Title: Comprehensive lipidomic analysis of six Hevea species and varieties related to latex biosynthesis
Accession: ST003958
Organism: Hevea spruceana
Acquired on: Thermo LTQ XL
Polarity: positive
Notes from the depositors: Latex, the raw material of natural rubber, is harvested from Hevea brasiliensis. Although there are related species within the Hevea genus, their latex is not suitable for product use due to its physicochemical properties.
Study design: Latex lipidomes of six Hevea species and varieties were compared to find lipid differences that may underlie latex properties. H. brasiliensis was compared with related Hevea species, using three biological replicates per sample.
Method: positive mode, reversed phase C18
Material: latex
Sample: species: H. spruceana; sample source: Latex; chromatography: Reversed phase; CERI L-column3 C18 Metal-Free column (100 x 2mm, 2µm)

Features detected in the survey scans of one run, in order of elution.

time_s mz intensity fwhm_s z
1407 647.7 4.6e4 18 1
1407 648.4 4.6e4 18 -
1407 347.2 4.6e4 18 -
1407 648.6 4.5e4 14 -
1407 647.7 4.1e4 14 1
1407 591.4 3.9e4 18 -
1407 403.2 3.5e4 22 -
1407 647.8 3.5e4 14 -
1407 647.7 3.5e4 18 -
1407 647.8 3.4e4 14 -
1407 648.3 3.4e4 18 -
1407 647.8 3.4e4 14 -
1407 647.8 3.3e4 14 -
1407 647.8 3.1e4 14 -
1407 1129.9 3.0e4 22 -
1407 648.1 3.0e4 18 -
1407 647.9 3.0e4 14 -
1407 501.3 2.8e4 10 -
1407 647.1 2.7e4 18 -
1407 647.9 2.6e4 14 -
1407 647.1 2.6e4 18 -
1407 648.3 2.5e4 14 -
1407 648.2 2.5e4 18 -
1407 647.9 2.5e4 14 -
1407 647.0 2.4e4 18 -
1407 647.1 2.4e4 18 -
1407 647.0 2.3e4 18 -
1407 459.3 2.3e4 14 -
1407 1106.7 1.9e4 18 -
1407 646.9 1.8e4 14 -
1407 647.0 1.8e4 18 -
1407 646.9 1.8e4 18 -
1407 647.0 1.7e4 18 -
1407 647.0 1.6e4 18 -
1407 646.8 1.6e4 14 -
1407 646.9 1.6e4 18 -
1407 646.8 1.5e4 10 -
1407 646.7 1.5e4 14 -
1407 295.2 1.5e4 30 -
1407 646.8 1.4e4 14 -
1407 646.8 1.3e4 14 -
1407 665.5 1.1e4 22 -
1407 646.8 1.1e4 14 -
1409 647.5 1.7e7 11 1
1409 647.2 4.2e4 18 1
1409 647.2 4.2e4 18 1
1409 647.9 2.5e4 14 -
1409 647.8 2.5e4 14 -
1409 648.2 2.2e4 18 -
1409 745.3 1.3e4 26 -
1412 648.5 7.6e6 13 1
1412 837.7 7.8e4 16 1
1412 832.7 5.0e4 16 1
1412 708.5 2.7e4 30 -
1412 853.6 2.4e4 15 1
1416 647.5 6.2e6 15 1
1416 663.5 6.9e4 26 1
1420 647.5 2.9e6 15 -
1420 397.4 3.0e4 22 1
1420 741.7 2.1e4 15 -
1423 647.5 1.9e6 15 -
1423 863.7 1.3e5 15 1
1423 858.7 1.1e5 15 1
1423 886.7 8.4e4 19 1
1423 879.6 4.3e4 15 1
1423 818.7 3.1e4 15 1
1423 981.3 3.1e4 11 1
1423 980.3 2.6e4 11 -
1423 846.7 2.4e4 15 1
1423 429.1 1.0e4 161 -
1427 1074.8 2.5e4 20 1
1427 1079.8 1.1e4 15 1
1431 647.5 8.0e5 20 -
1431 1203.8 9.8e3 16 1
1431 1198.9 8.3e3 24 -
1431 415.0 7.1e3 416 -
1435 884.7 3.7e4 20 1
1435 929.8 1.5e4 16 -
1435 782.7 7.2e3 16 -
1439 699.6 7.9e4 21 1
1439 906.7 2.7e4 16 1
1439 470.3 1.0e4 16 -
1439 1010.8 7.9e3 12 -
1443 1229.9 3.6e4 21 1
1443 1224.9 3.5e4 21 1
1443 1063.8 7.8e3 16 -
1451 209.1 7.1e3 40 -
1456 887.8 2.3e4 16 -
1456 879.6 1.6e4 16 -
1460 1050.8 1.3e4 16 1
1464 1054.3 3.4e4 16 1
1468 840.7 1.2e4 16 -
1468 341.1 7.7e3 94 -
1472 865.7 2.9e5 16 1
1472 860.7 2.1e5 16 1
1472 888.8 2.0e5 16 1
1472 881.7 9.0e4 16 1
1472 397.4 5.2e4 16 1
1472 1076.8 2.9e4 20 1
1472 935.7 2.4e4 16 1
1472 1081.8 1.4e4 24 1
1472 980.8 1.3e4 28 1
1472 429.3 1.0e4 16 -
1472 1205.9 1.0e4 20 1
1472 874.7 1.0e4 16 -
1472 795.6 9.0e3 20 -
1476 1200.9 1.5e4 20 1
1480 647.5 3.6e5 16 1
1480 718.6 1.0e5 20 1
1480 690.6 8.1e4 20 1
1480 673.6 4.6e4 12 1
1480 1226.9 3.6e4 20 1
1480 1231.9 3.3e4 20 1
1480 413.3 2.6e4 12 -
1480 695.5 1.9e4 12 1
1480 711.5 1.5e4 12 -
1480 708.5 1.5e4 16 -
1480 453.3 1.3e4 12 -
1484 1060.8 1.9e4 20 1
1484 1088.9 1.2e4 20 1
1484 1063.9 7.3e3 20 -
1488 791.3 2.2e4 16 -
1488 1065.8 1.2e4 20 1
1492 810.7 1.1e4 20 1
1492 782.7 7.6e3 12 -
1496 882.7 8.2e3 16 -
1500 1128.3 5.5e4 16 1
1500 886.8 3.1e4 12 1
1500 914.8 2.5e4 16 -
1500 732.6 2.1e4 16 1
1500 1030.8 1.6e4 16 1
1500 704.6 1.4e4 24 1
1500 809.7 1.2e4 16 -
1500 427.3 1.2e4 16 -
1504 1052.8 1.0e4 20 1
1508 1078.8 2.0e4 20 1
1508 1083.8 1.3e4 37 -
1512 933.7 5.1e4 16 1
1512 978.8 3.4e4 16 -
1516 1036.8 1.3e4 24 -
1521 963.7 9.6e5 12 -
1521 1009.8 3.9e5 16 1
1521 980.8 2.7e5 16 1
1521 965.7 2.2e5 16 1
1521 985.7 1.6e5 16 1
1521 1001.7 1.4e5 16 1
1521 1228.9 3.9e4 16 1
1521 1233.9 3.4e4 20 1
1521 994.8 2.5e4 20 1
1521 655.5 2.3e4 12 -
1521 1041.8 7.3e3 24 -
1525 694.6 8.9e4 16 1
1525 666.6 8.5e4 20 1
1525 1062.8 4.7e4 16 1
1525 649.6 4.2e4 16 1
1525 389.3 3.5e4 24 -
1525 671.5 1.9e4 20 -
1525 888.8 1.8e4 24 -
1525 916.8 1.3e4 16 -
1525 457.4 1.2e4 24 -
1525 697.6 1.0e4 16 -
1525 1084.8 7.9e3 28 -
1529 720.6 6.5e4 16 1
1529 692.6 5.4e4 16 1
1529 1067.8 3.0e4 20 1
1529 675.6 2.4e4 16 -
1529 1090.9 2.1e4 20 1
1529 892.7 1.6e4 24 -
1529 415.3 1.5e4 24 -
1529 687.5 1.5e4 20 -
1529 1259.6 9.1e3 146 -
1533 977.7 1.6e5 20 1
1533 1202.3 7.0e4 16 1
1533 1022.8 6.4e4 16 1
1533 999.7 2.2e4 16 -
1533 1016.7 1.2e4 16 -
1537 905.7 6.1e4 16 1
1537 950.8 5.2e4 16 1
1537 1192.4 1.1e4 12 -
1537 1194.4 9.4e3 20 1
1541 1106.9 7.8e3 16 -
1545 935.7 2.4e5 16 1
1545 952.8 7.2e4 16 1
1545 957.7 4.4e4 16 1
1545 973.7 4.0e4 16 1
1545 838.7 9.1e3 16 -
1545 1080.9 8.6e3 16 -
1545 810.7 7.8e3 16 -
1549 991.8 3.7e4 16 1
1549 1036.8 1.2e4 20 -
1553 1231.0 1.6e4 16 -
1553 1236.9 1.5e4 20 -
1553 868.7 8.9e3 16 -
1557 949.7 3.5e4 12 -
1557 1038.9 2.3e4 16 -
1561 894.8 1.4e5 16 1
1561 922.8 9.3e4 16 1
1561 1276.4 6.2e4 16 1
1561 1064.9 5.3e4 20 1
1561 1069.8 3.9e4 16 1
1561 1092.9 2.7e4 20 -
1561 899.7 2.3e4 16 1
1561 1005.8 2.3e4 16 1
1561 1085.8 1.3e4 20 1
1565 680.6 1.6e4 28 1
1565 1268.4 1.5e4 16 1
1565 881.7 1.3e4 20 1
1565 1266.4 1.2e4 16 -
1569 907.7 2.9e5 16 1
1569 952.8 2.1e5 16 1
1569 683.6 1.6e5 12 -
1569 925.8 7.1e4 16 -
1569 929.7 5.1e4 16 1
1569 945.7 4.7e4 16 1
1569 627.5 1.4e4 20 -
1569 920.8 9.5e3 40 -
1573 223.0 9.2e3 36 -
1577 684.6 6.7e5 24 1
1577 700.6 5.7e5 16 1
1577 728.7 5.2e5 24 1
1577 677.6 2.5e5 20 1
1577 705.6 2.3e5 20 1
1577 417.3 1.6e5 20 1
1577 457.4 8.4e4 20 -
1577 203.1 8.1e4 20 -
1577 721.6 7.9e4 20 1
1577 699.6 7.8e4 20 1
1577 485.4 6.8e4 20 -
1577 431.3 6.7e4 16 1
1577 715.5 6.4e4 20 1
1577 471.4 6.4e4 20 1
1577 714.6 4.2e4 20 1
1577 911.7 4.2e4 24 1
1577 708.6 3.9e4 16 1
1577 265.3 3.2e4 20 -
1577 595.5 2.9e4 24 -
1577 553.5 2.2e4 16 -
1577 750.6 1.9e4 32 -
1577 219.1 1.6e4 16 -
1577 247.2 1.5e4 16 -
1577 205.1 1.3e4 20 -
1577 221.1 9.7e3 32 -
1577 683.5 9.1e3 16 -
1577 541.5 8.7e3 20 -
1577 499.4 8.1e3 24 -
1577 683.7 7.7e3 16 -
1581 694.6 6.2e5 20 1
1581 937.7 1.6e5 16 1
1581 982.8 8.9e4 16 1
1581 955.8 2.9e4 20 1
1581 921.8 2.1e4 16 -
1581 959.7 2.1e4 16 -
1581 975.7 1.9e4 16 -
1581 621.5 1.6e4 16 -
1581 844.7 1.5e4 20 -
1581 756.6 1.4e4 28 1
1581 411.3 1.4e4 20 -
1585 413.3 4.8e5 28 1
1585 431.3 4.0e4 24 1
1585 697.2 1.2e4 178 -
1589 683.6 8.2e5 24 -
1589 599.5 9.6e4 20 1
1589 1350.4 6.2e4 16 1
1593 924.8 3.7e5 16 -
1593 897.8 3.6e5 16 1
1593 901.7 8.2e4 16 1
1593 917.7 5.5e4 16 1
1593 870.8 4.7e4 20 1
1593 879.7 3.1e4 16 1
1593 1342.4 2.3e4 16 1
1593 951.8 1.3e4 20 -
1593 567.5 1.0e4 28 -
1597 736.7 1.9e5 16 1
1597 708.6 1.7e5 16 1
1597 431.4 1.4e5 16 1
1597 691.6 8.8e4 16 1
1597 1066.9 6.3e4 16 1
1597 1071.8 3.7e4 16 1
1597 1094.9 3.5e4 16 1
1597 1087.8 1.5e4 16 1
1601 909.8 2.2e5 20 1
1601 954.8 1.6e5 20 1
1601 883.7 4.1e4 16 1
1601 931.7 3.2e4 12 -
1601 947.7 2.8e4 12 1
1601 929.8 1.9e4 24 -
1601 768.7 9.1e3 28 1
1605 894.8 3.2e4 16 1
1610 1425.4 7.8e4 16 1
1610 1424.4 5.5e4 24 -
1610 794.7 1.4e4 16 -
1614 1416.4 2.4e4 16 -
1614 820.7 1.4e4 24 1
1614 1414.4 1.3e4 16 -
1614 1292.4 7.3e3 16 -
1618 939.8 6.2e4 16 1
1618 984.8 3.6e4 16 1
1618 782.7 1.0e4 28 -
1618 847.8 7.9e3 24 -
1622 898.8 5.0e5 20 1
1622 722.6 2.9e5 20 1
1622 926.8 2.8e5 20 1
1622 750.7 2.3e5 16 1
1622 872.8 1.7e5 16 1
1622 705.6 9.3e4 28 1
1622 601.5 5.5e4 16 1
1622 903.7 5.0e4 16 1
1622 445.4 4.6e4 16 1
1622 599.5 4.3e4 16 1
1622 919.7 3.9e4 16 1
1622 485.4 3.1e4 16 1
1622 727.6 2.5e4 12 -
1622 499.4 2.3e4 16 1
1622 575.5 2.3e4 20 -
1622 513.4 2.1e4 12 -
1622 877.7 1.8e4 16 -
1622 395.4 9.7e3 16 -
1622 783.7 8.7e3 20 -
1626 728.7 7.8e4 32 -
1626 1068.9 3.3e4 16 1
1626 1022.9 1.9e4 20 -
1626 881.8 1.8e4 16 1
1626 1096.9 1.5e4 20 -
1626 808.7 1.5e4 28 1
1626 834.7 1.0e4 32 1
1626 341.1 8.2e3 77 -
1630 1500.4 9.4e4 12 1
1630 956.8 6.7e4 12 1
1630 1498.4 4.9e4 12 -
1630 885.8 2.8e4 12 1
1630 1488.5 2.1e4 12 1
1630 209.1 7.2e3 154 -
1634 911.8 1.1e5 16 1
1634 883.3 2.5e4 138 -
1634 459.4 2.1e4 20 -
1634 866.7 1.6e4 16 -
1634 1367.4 1.2e4 24 -
1638 796.7 2.9e4 24 1
1638 764.7 2.5e4 16 1
1642 822.8 2.7e4 24 1
1642 1090.9 2.5e4 16 -
1642 950.8 1.2e4 16 1
1642 675.6 1.2e4 20 -
1642 523.5 7.8e3 65 -
1646 874.8 1.3e5 16 1
1646 1573.4 5.4e4 16 1
1646 601.5 3.5e4 20 1
1646 848.8 3.0e4 20 1
1646 1563.5 2.4e4 16 1
1646 1439.4 1.7e4 16 1
1646 1487.1 1.6e4 20 1
1646 359.0 7.7e3 77 -
1650 900.8 5.0e5 16 1
1650 928.8 2.6e5 16 1
1650 397.4 5.0e4 20 1
1650 603.5 4.2e4 20 1
1650 810.8 3.3e4 28 1
1650 905.8 3.3e4 16 1
1650 921.7 2.7e4 16 1
1650 599.5 2.6e4 20 -
1650 883.8 1.3e4 20 -
1650 702.6 7.8e3 97 -
1650 341.1 7.1e3 53 -
1654 792.2 2.1e4 275 -
1654 836.8 1.7e4 24 1
1654 537.5 7.7e3 57 -
1658 913.8 5.7e4 24 1
1658 958.8 2.6e4 16 1
1658 862.8 9.6e3 41 -
1658 789.2 8.3e3 146 -
1662 1513.5 2.2e4 16 1
1662 1489.1 2.1e4 20 1
1662 1516.5 1.5e4 16 -
1662 1512.5 9.9e3 24 -
1662 1463.1 7.6e3 16 -
1662 1494.1 7.1e3 32 -
1666 700.6 7.0e4 113 -
1666 824.8 5.0e4 20 1
1666 894.8 3.4e4 16 1
1666 551.5 2.4e4 20 -
1666 685.6 1.5e4 93 -
1666 978.9 1.2e4 12 -
1666 923.8 1.1e4 40 -
1666 678.6 1.0e4 12 -
1670 876.8 7.4e4 16 1
1670 850.8 4.9e4 20 1
1670 1589.5 1.9e4 20 1
1670 1586.5 1.4e4 16 1
1670 577.5 1.3e4 20 -
1670 716.2 1.2e4 303 -
1674 902.8 2.3e5 16 1
1674 930.8 7.8e4 16 1
1674 1159.0 3.3e4 12 -
1674 838.8 2.0e4 28 1
1674 1465.1 7.6e3 28 -
1678 1161.0 1.9e4 24 -
1678 864.8 1.2e4 44 1
1682 1491.2 2.0e4 20 1
1682 698.2 8.6e3 121 -
1682 687.2 7.5e3 251 -
